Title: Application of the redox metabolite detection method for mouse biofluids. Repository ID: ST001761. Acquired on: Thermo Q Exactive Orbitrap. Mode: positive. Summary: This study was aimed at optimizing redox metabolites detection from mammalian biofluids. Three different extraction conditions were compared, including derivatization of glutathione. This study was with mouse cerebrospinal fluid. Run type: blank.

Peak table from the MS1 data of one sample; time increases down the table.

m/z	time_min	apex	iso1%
184.133	19.24	1.2e4	-
138.017	19.27	2.1e4	-
107.085	19.27	1.9e4	-
185.184	19.27	1.8e4	-
155.047	19.27	1.7e4	-
214.180	19.29	1.7e4	-
275.941	19.29	1.6e4	-
83.085	19.29	1.6e4	-
165.091	19.32	2.1e4	-
227.164	19.32	1.6e4	-
124.076	19.32	1.3e4	-
462.856	19.37	1.9e4	-
137.133	19.37	1.8e4	-
466.827	19.39	2.3e4	-
96.081	19.39	2.0e4	-
227.200	19.39	1.9e4	-
187.945	19.39	1.9e4	-
164.107	19.39	1.8e4	-
363.897	19.39	1.6e4	-
220.199	19.42	1.7e4	-
255.231	19.42	1.4e4	-
233.211	19.42	1.3e4	-
149.096	19.42	1.1e4	-
210.170	19.44	1.9e4	-
125.107	19.47	2.1e4	-
74.097	19.47	2.0e4	-
198.112	19.47	1.6e4	-
314.146	19.47	1.4e4	-
184.133	19.47	1.3e4	-
484.839	19.49	2.3e4	-
530.829	19.49	1.8e4	-
164.920	19.49	1.6e4	-
228.934	19.49	1.5e4	-
188.941	19.52	2.3e4	-
139.087	19.52	1.8e4	-
268.103	19.52	1.7e4	-
297.082	19.52	1.7e4	-
488.809	19.54	2.1e4	-
140.107	19.54	2.0e4	-
201.148	19.54	1.6e4	-
572.791	19.57	2.2e4	-
440.837	19.57	1.7e4	-
174.112	19.57	1.5e4	-
570.808	19.57	1.5e4	-
227.127	19.59	2.0e4	-
155.047	19.59	1.8e4	-
230.175	19.59	1.5e4	-
833.239	19.59	1.4e4	-
149.096	19.59	1.4e4	-
241.216	19.59	1.4e4	-
205.143	19.59	1.3e4	-
225.148	19.59	1.2e4	-
136.076	19.62	2.2e4	-
156.102	19.62	2.1e4	-
352.899	19.62	1.8e4	-
128.958	19.64	2.3e4	-
262.912	19.64	2.1e4	-
312.907	19.64	2.1e4	-
412.867	19.64	2.0e4	-
472.833	19.64	2.0e4	-
234.134	19.64	1.6e4	-
462.819	19.64	1.6e4	-
231.159	19.64	1.6e4	-
235.921	19.67	2.2e4	-
280.923	19.67	2.2e4	-
275.913	19.67	1.6e4	-
614.808	19.67	1.6e4	-
592.827	19.67	1.6e4	-
137.060	19.67	1.6e4	-
91.054	19.67	1.4e4	-
96.081	19.67	1.2e4	-
464.882	19.69	2.0e4	-
181.159	19.69	1.7e4	-
300.910	19.69	1.7e4	-
832.238	19.69	1.6e4	-
320.903	19.69	1.4e4	-
534.812	19.69	1.3e4	-
128.949	19.72	2.3e4	-
592.802	19.72	2.1e4	-
420.865	19.72	1.8e4	-
162.953	19.72	1.8e4	-
150.128	19.72	1.4e4	-
252.159	19.72	1.4e4	-
406.861	19.74	2.2e4	-
148.060	19.74	2.1e4	-
486.864	19.74	2.0e4	-
112.076	19.74	1.9e4	-
187.945	19.74	1.7e4	-
193.159	19.74	1.7e4	-
200.201	19.74	1.7e4	-
180.102	19.74	1.6e4	-
127.087	19.74	1.4e4	-
163.029	19.74	1.2e4	-
494.814	19.77	2.2e4	-
154.086	19.77	2.0e4	-
166.107	19.77	1.8e4	-
372.874	19.77	1.8e4	-
658.772	19.77	1.7e4	-
137.132	19.77	1.6e4	-
194.154	19.77	1.5e4	-
363.897	19.79	2.2e4	-
280.935	19.79	1.8e4	-
362.871	19.79	1.7e4	-
272.914	19.79	1.7e4	-
328.910	19.79	1.5e4	-
146.081	19.79	1.4e4	-
219.948	19.79	1.4e4	-
538.805	19.82	2.1e4	-
348.877	19.82	1.7e4	-
179.143	19.82	1.5e4	-
201.112	19.82	1.2e4	-
346.894	19.85	2.2e4	-
428.843	19.85	2.1e4	-
484.839	19.85	2.0e4	-
262.938	19.85	1.8e4	-
166.086	19.85	1.4e4	-
107.085	19.85	1.3e4	-
405.299	19.85	1.3e4	-
109.065	19.90	1.9e4	-
124.076	19.92	2.1e4	-
297.082	19.92	1.8e4	-
131.162	19.92	1.7e4	-
221.074	19.92	1.6e4	-
488.809	19.92	1.4e4	-
240.918	19.92	1.4e4	-
224.185	19.92	1.4e4	-
182.009	19.95	1.6e4	-
314.146	19.95	1.5e4	-
540.796	19.95	1.4e4	-
201.148	19.95	1.3e4	-
211.096	19.97	1.9e4	-
342.861	19.97	1.5e4	-
187.945	20.00	1.8e4	-
213.148	20.02	1.7e4	-
183.149	20.02	1.7e4	-
199.133	20.02	1.6e4	-
211.200	20.02	1.5e4	-
167.070	20.02	1.3e4	-
111.080	20.05	2.2e4	-
305.251	20.05	2.1e4	-
148.060	20.07	2.2e4	-
240.943	20.07	1.7e4	-
100.039	20.07	1.7e4	-
180.940	20.07	1.2e4	-
251.046	20.10	2.1e4	-
172.116	20.10	1.7e4	-
143.070	20.10	1.7e4	-
262.165	20.10	1.3e4	-
178.969	20.12	2.0e4	-
152.071	20.12	1.7e4	-
137.071	20.12	1.6e4	-
154.123	20.12	1.3e4	-
101.096	20.12	1.3e4	-
159.157	20.15	1.6e4	-
229.143	20.15	1.5e4	-
448.363	20.15	1.3e4	-
234.923	20.17	1.5e4	-
130.065	20.17	1.5e4	-
131.107	20.17	1.5e4	-
450.851	20.17	1.3e4	-
227.163	20.17	1.3e4	-
261.120	20.17	1.3e4	-
462.856	20.20	2.0e4	-
198.112	20.20	1.6e4	-
535.264	20.20	1.4e4	-
416.373	20.22	1.8e4	-
268.103	20.22	1.6e4	-
129.066	20.22	1.4e4	-
227.128	20.25	1.4e4	-
174.947	20.27	1.7e4	-
180.102	20.27	1.6e4	-
138.017	20.27	1.4e4	-
299.956	20.27	1.3e4	-
211.096	20.30	1.9e4	-
184.133	20.30	1.5e4	-
170.154	20.30	1.1e4	-
412.849	20.32	2.0e4	-
83.060	20.32	1.6e4	-
164.107	20.32	1.6e4	-
251.164	20.32	1.3e4	-
460.822	20.35	2.0e4	-
84.044	20.35	1.6e4	-
189.122	20.35	1.4e4	-
136.112	20.37	2.0e4	-
221.074	20.37	2.0e4	-
137.132	20.37	1.9e4	-
231.159	20.37	1.8e4	-
152.071	20.37	1.3e4	-
293.174	20.37	1.3e4	-
234.134	20.40	1.9e4	-
199.133	20.40	1.6e4	-
185.184	20.42	1.9e4	-
262.938	20.42	1.6e4	-
613.180	20.42	1.6e4	-
161.132	20.42	1.6e4	-
78.956	20.45	1.4e4	-
169.159	20.45	1.3e4	-
203.993	20.45	1.2e4	-
484.839	20.47	1.6e4	-
224.185	20.50	1.5e4	-
312.891	20.52	1.6e4	-
225.196	20.52	1.6e4	-
165.127	20.52	1.6e4	-
156.149	20.52	1.5e4	-
143.081	20.52	1.5e4	-
111.080	20.52	1.3e4	-
302.868	20.52	1.2e4	-
172.116	20.55	2.1e4	-
220.199	20.55	1.8e4	-
434.831	20.55	1.7e4	-
190.050	20.55	1.6e4	-
213.148	20.55	1.6e4	-
163.029	20.55	1.6e4	-
557.245	20.55	1.2e4	-
261.120	20.55	1.2e4	-
234.922	20.57	1.6e4	-
130.065	20.57	1.3e4	-
251.164	20.60	1.6e4	-
284.221	20.60	1.5e4	-
178.903	20.60	1.5e4	-
131.162	20.60	1.4e4	-
159.157	20.62	1.5e4	-
137.060	20.62	1.5e4	-
131.070	20.65	1.3e4	-
188.941	20.67	1.8e4	-
152.071	20.67	1.6e4	-
360.902	20.67	1.4e4	-
540.796	20.67	1.4e4	-
195.974	20.67	1.3e4	-
153.131	20.67	1.3e4	-
173.017	20.70	1.7e4	-
121.065	20.70	1.6e4	-
194.154	20.70	1.6e4	-
299.956	20.70	1.5e4	-
117.070	20.73	1.7e4	-
138.017	20.73	1.7e4	-
170.925	20.73	1.6e4	-
152.107	20.75	1.3e4	-
137.132	20.78	1.8e4	-
352.937	20.78	1.2e4	-
126.128	20.83	1.2e4	-
193.159	20.85	1.7e4	-
